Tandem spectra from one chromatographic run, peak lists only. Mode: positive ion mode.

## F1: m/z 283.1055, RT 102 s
84.960,27 / 281.081,10 / 283.106,100

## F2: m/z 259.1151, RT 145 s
70.064,14 / 84.080,5 / 86.096,5 / 120.081,5 / 259.115,100

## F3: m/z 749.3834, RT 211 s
247.176,7 / 334.209,8 / 465.232,4 / 737.404,100 / 738.406,39 / 739.410,9

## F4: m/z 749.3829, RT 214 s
247.176,7 / 334.208,7 / 465.231,5 / 737.402,100 / 738.406,41 / 739.410,8

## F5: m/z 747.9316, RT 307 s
70.065,9 / 120.081,6 / 127.087,6 / 155.082,22 / 183.150,8 / 211.145,11 / 215.139,4 / 217.134,5 / 229.155,100 / 230.159,12 / 244.130,6 / 245.130,6 / 263.139,5 / 286.177,4 / 302.151,9 / 308.197,6 / 376.224,6 / 383.230,6 / 491.234,8 / 530.299,99 / 531.302,34 / 532.308,6

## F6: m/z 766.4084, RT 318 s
70.064,5 / 127.086,5 / 155.082,18 / 159.092,6 / 211.145,4 / 229.154,100 / 230.113,8 / 230.159,13 / 244.129,20 / 245.130,7 / 275.187,23 / 302.151,9 / 337.222,8 / 362.219,21 / 363.221,6 / 365.219,10 / 376.224,7 / 399.204,4 / 491.234,7 / 493.241,12 / 530.297,91 / 531.300,28 / 532.304,6 / 594.325,8 / 747.404,5 / 766.416,66

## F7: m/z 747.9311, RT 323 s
70.064,10 / 120.080,6 / 127.086,6 / 155.081,16 / 166.086,5 / 183.149,6 / 197.129,4 / 211.144,7 / 229.154,100 / 230.158,13 / 233.128,5 / 244.164,7 / 261.123,10 / 263.139,21 / 302.150,9 / 308.197,5 / 326.171,12 / 360.193,6 / 376.223,7 / 489.235,13 / 490.235,5 / 530.297,76 / 531.300,25 / 532.301,5

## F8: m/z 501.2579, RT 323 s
70.064,35 / 86.096,4 / 120.080,5 / 133.061,6 / 136.075,9 / 155.081,13 / 183.149,9 / 213.087,11 / 215.139,5 / 217.133,5 / 230.113,100 / 231.116,12 / 233.129,6 / 245.128,4 / 261.123,5 / 337.223,5 / 501.262,7

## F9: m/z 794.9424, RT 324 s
155.081,13 / 229.154,100 / 230.157,13 / 302.150,10 / 376.223,7 / 530.297,68 / 531.300,22 / 532.303,5

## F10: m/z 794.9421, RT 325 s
155.081,13 / 229.154,100 / 230.158,13 / 302.150,10 / 376.223,7 / 530.298,71 / 531.301,23 / 532.304,4

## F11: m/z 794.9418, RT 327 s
155.081,12 / 229.155,100 / 230.158,12 / 302.150,9 / 376.224,7 / 530.297,67 / 531.301,20 / 532.304,4

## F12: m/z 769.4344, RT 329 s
70.064,5 / 127.086,6 / 155.081,16 / 229.154,100 / 230.113,6 / 230.158,16 / 302.149,9 / 376.222,7 / 468.246,4 / 530.296,78 / 531.300,32 / 532.304,8 / 567.313,6 / 680.396,7

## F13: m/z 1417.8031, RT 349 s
790.411,2 / 791.415,1 / 852.480,2 / 853.486,1 / 1001.508,1 / 1002.509,1 / 1417.802,100

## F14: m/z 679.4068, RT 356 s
70.064,8 / 116.071,5 / 213.124,100 / 214.127,13 / 679.406,8

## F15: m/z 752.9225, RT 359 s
70.065,19 / 86.096,5 / 101.070,4 / 115.087,4 / 169.134,7 / 183.149,7 / 197.129,10 / 198.125,4 / 211.144,12 / 215.139,100 / 216.142,11 / 217.130,6 / 226.119,14 / 229.156,14 / 230.115,9 / 244.129,6 / 261.123,5 / 263.139,10 / 296.198,15 / 308.197,5 / 316.186,19 / 324.229,4 / 340.161,21 / 360.191,47 / 361.196,5 / 395.264,6 / 425.251,5 / 453.244,16 / 456.280,6 / 537.305,5 / 545.292,5 / 638.352,10 / 653.360,48 / 654.363,18 / 751.366,9 / 752.920,58

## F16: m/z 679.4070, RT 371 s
70.064,6 / 116.070,4 / 213.123,100 / 214.127,11 / 679.408,6

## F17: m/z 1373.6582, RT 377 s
229.155,1 / 440.250,10 / 441.255,2 / 552.378,1 / 553.339,1 / 934.413,9 / 935.417,4 / 936.422,1 / 1025.564,2 / 1026.564,1 / 1145.514,2 / 1373.659,100

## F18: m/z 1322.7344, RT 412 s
298.175,2 / 397.245,6 / 398.248,1 / 455.265,4 / 468.317,2 / 478.304,1 / 496.312,14 / 497.317,3 / 583.324,7 / 584.326,2 / 593.367,2 / 827.429,29 / 828.432,13 / 829.437,4 / 926.498,3 / 927.500,2 / 950.570,2 / 951.578,1 / 1078.629,5 / 1079.630,4 / 1080.634,1 / 1322.736,100

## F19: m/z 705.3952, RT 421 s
70.065,20 / 155.081,5 / 183.149,8 / 211.144,5 / 213.087,8 / 229.154,20 / 230.114,100 / 231.117,10 / 310.212,7 / 337.224,6 / 365.219,4 / 530.297,5 / 705.395,22

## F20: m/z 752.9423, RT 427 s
70.064,6 / 211.145,6 / 263.139,27 / 264.141,5 / 360.192,100 / 361.195,20 / 459.262,4 / 752.942,20

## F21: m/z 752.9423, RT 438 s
70.064,5 / 263.139,26 / 264.143,4 / 360.192,100 / 361.195,22 / 752.942,12

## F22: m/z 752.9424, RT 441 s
70.064,4 / 263.139,26 / 360.191,100 / 361.195,21 / 459.260,4 / 752.940,14

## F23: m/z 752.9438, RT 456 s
70.065,7 / 183.149,6 / 211.144,5 / 229.155,6 / 263.139,26 / 264.142,6 / 360.192,100 / 361.194,21 / 459.259,4 / 671.025,5 / 752.939,18

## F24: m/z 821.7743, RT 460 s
70.064,12 / 86.096,7 / 101.070,6 / 183.148,14 / 211.144,11 / 226.118,14 / 229.154,8 / 243.109,5 / 244.128,7 / 245.114,19 / 340.161,15 / 453.246,11 / 821.770,100

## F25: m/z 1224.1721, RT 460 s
245.113,5 / 566.332,5 / 583.323,2 / 1213.180,3 / 1213.685,3 / 1222.610,21 / 1224.171,100

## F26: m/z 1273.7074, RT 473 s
344.182,5 / 566.332,6 / 567.339,2 / 1101.620,2 / 1262.715,3 / 1263.216,2 / 1273.708,100

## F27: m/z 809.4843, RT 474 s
70.065,8 / 211.145,5 / 229.155,9 / 245.127,7 / 279.172,4 / 342.182,7 / 344.184,4 / 360.192,6 / 376.223,12 / 473.275,100 / 474.279,26 / 572.340,5 / 809.484,44

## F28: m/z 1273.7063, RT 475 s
344.182,4 / 345.183,2 / 566.332,4 / 1262.713,2 / 1263.210,2 / 1273.704,100

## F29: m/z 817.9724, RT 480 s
70.065,19 / 183.149,17 / 211.145,13 / 213.087,7 / 230.114,100 / 231.116,10 / 245.120,5 / 337.223,7 / 365.218,6 / 473.276,14 / 763.935,9 / 764.437,7 / 817.971,34

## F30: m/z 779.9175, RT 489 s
70.065,12 / 120.079,7 / 127.087,15 / 155.082,29 / 183.149,16 / 211.145,19 / 217.133,5 / 229.155,18 / 245.113,39 / 310.214,13 / 778.406,11 / 779.917,100

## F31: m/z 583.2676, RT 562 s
120.966,56 / 155.031,20 / 253.008,100 / 254.012,5 / 353.245,4

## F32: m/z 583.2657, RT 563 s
120.966,52 / 155.031,21 / 253.008,100 / 353.247,6

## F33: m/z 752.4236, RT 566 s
70.065,12 / 120.080,6 / 127.086,14 / 155.082,37 / 229.155,100 / 230.159,15 / 284.139,6 / 302.152,5 / 530.296,63 / 531.298,17 / 752.420,7

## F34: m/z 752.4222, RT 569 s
155.082,8 / 229.154,25 / 376.259,100 / 377.263,24 / 530.295,15

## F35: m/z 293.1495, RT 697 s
77.969,7 / 89.969,6 / 158.032,20 / 293.149,100

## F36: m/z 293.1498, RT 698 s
77.969,6 / 89.969,5 / 158.032,11 / 247.170,5 / 293.149,100

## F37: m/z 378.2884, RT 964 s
90.014,9 / 95.086,11 / 103.023,8 / 112.028,100 / 121.033,12 / 131.001,57 / 149.012,14 / 223.050,18 / 245.159,21 / 323.227,32 / 341.236,32 / 359.248,17 / 378.289,78

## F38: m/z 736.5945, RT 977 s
378.289,30 / 378.791,14 / 381.297,100 / 382.301,17 / 557.442,14 / 557.944,9

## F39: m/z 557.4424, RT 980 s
85.101,9 / 95.085,8 / 109.101,5 / 112.027,37 / 131.001,16 / 149.011,4 / 199.134,4 / 208.139,6 / 223.049,30 / 226.150,5 / 245.158,95 / 254.163,13 / 323.225,25 / 341.236,23 / 341.306,10 / 342.243,5 / 359.247,9 / 378.289,100 / 378.789,48 / 379.289,11 / 415.271,24 / 416.276,6 / 557.441,81

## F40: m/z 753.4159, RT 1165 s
101.071,11 / 119.084,4 / 753.419,100

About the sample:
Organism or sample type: Burkholderia
Acquired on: impact
Sample: medium: LB; time: 48 h; strain: Burkholderia multivorans ATCC 17616; extract: solid-phase extraction
Data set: Burkholderia trimethoprim LB
